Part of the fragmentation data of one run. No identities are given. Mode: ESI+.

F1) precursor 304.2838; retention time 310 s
107.0833		34
113.0624		35
113.1301		33
153.1320		34
183.1297		34
211.2048		39
241.1484		37
245.2655		41
250.2533		32
268.2623		47
286.2875		38
287.2097		34
295.1406		37
304.2874		100

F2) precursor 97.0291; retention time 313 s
97.0091		82
97.0306		100

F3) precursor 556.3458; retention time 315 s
111.0820		69
123.0458		68
151.1115		72
155.1433		76
207.1220		70
247.9376		64
277.2079		68
338.1123		91
377.0042		68
415.1726		64
439.2318		64
507.3381		74
534.6519		85
537.3397		100

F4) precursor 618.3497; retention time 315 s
227.1272		100
314.9813		42
397.2195		61
413.2161		55
414.2417		37
487.1211		35
549.2949		34
564.2252		50
565.2928		34
583.3077		80
584.3201		53
614.9159		39
615.3306		34
618.3500		74

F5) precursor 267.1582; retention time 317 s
151.1703		32
203.8990		7
207.1308		64
231.1562		64
239.1491		55
267.1547		100

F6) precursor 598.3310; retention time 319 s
195.0331		64
201.0957		57
219.1421		67
226.1124		63
227.1329		62
228.1377		100
292.1939		78
297.1043		74
470.9492		59
514.3163		65
537.2988		67
566.2199		80
580.5432		59
595.3509		69

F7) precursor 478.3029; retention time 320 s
140.0700		24
153.0927		37
171.1007		41
189.1125		23
201.1492		25
217.1398		50
245.1379		100
246.1631		28
273.1683		36
275.1270		25
323.2273		34
341.2637		27
397.2287		28
443.2577		29

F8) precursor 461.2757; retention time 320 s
83.8835		69
121.0715		66
125.0979		73
189.1003		88
191.1080		57
243.1160		46
245.1358		100
271.1646		50
273.1807		53
282.8937		57
337.2397		44
342.8631		44
424.2429		48
459.3477		69

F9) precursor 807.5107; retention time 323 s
138.0446		16
141.0741		15
177.0580		16
184.0861		14
236.0451		17
248.1069		16
323.2353		14
389.2184		14
393.3078		100
394.3134		36
437.1949		37
437.3221		15
527.3278		16
805.8647		14

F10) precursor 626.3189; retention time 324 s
149.0962		83
182.1249		92
187.1437		100
209.1613		68
365.1526		86
464.3543		66
483.2720		77
511.2864		71
513.2436		68
539.1525		97
566.9673		70
593.3587		81
595.2981		73
609.3531		79

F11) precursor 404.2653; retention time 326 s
119.0869		48
122.1061		45
141.0882		55
169.0612		40
171.1328		38
181.1256		52
189.1261		38
261.1113		47
279.2408		37
283.0474		38
293.2108		41
321.1860		38
387.2441		100
388.2513		47

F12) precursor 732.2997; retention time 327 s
143.1024		15
147.1159		15
177.0542		100
178.0552		21
189.1124		21
275.2025		16
281.1475		18
311.0913		16
327.1631		25
355.2527		18
449.8741		15
577.2905		18
669.2930		16
730.4691		20

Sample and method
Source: Homo sapiens
Mass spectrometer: maXis
Study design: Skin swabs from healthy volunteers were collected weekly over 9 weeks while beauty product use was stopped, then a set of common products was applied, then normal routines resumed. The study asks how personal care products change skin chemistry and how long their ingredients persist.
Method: C18 positive ESI, maXis Q-TOF
Time: week 1.5
Clinical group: healthy
Material: skin swab, Foot
Treatment: no beauty products
Study: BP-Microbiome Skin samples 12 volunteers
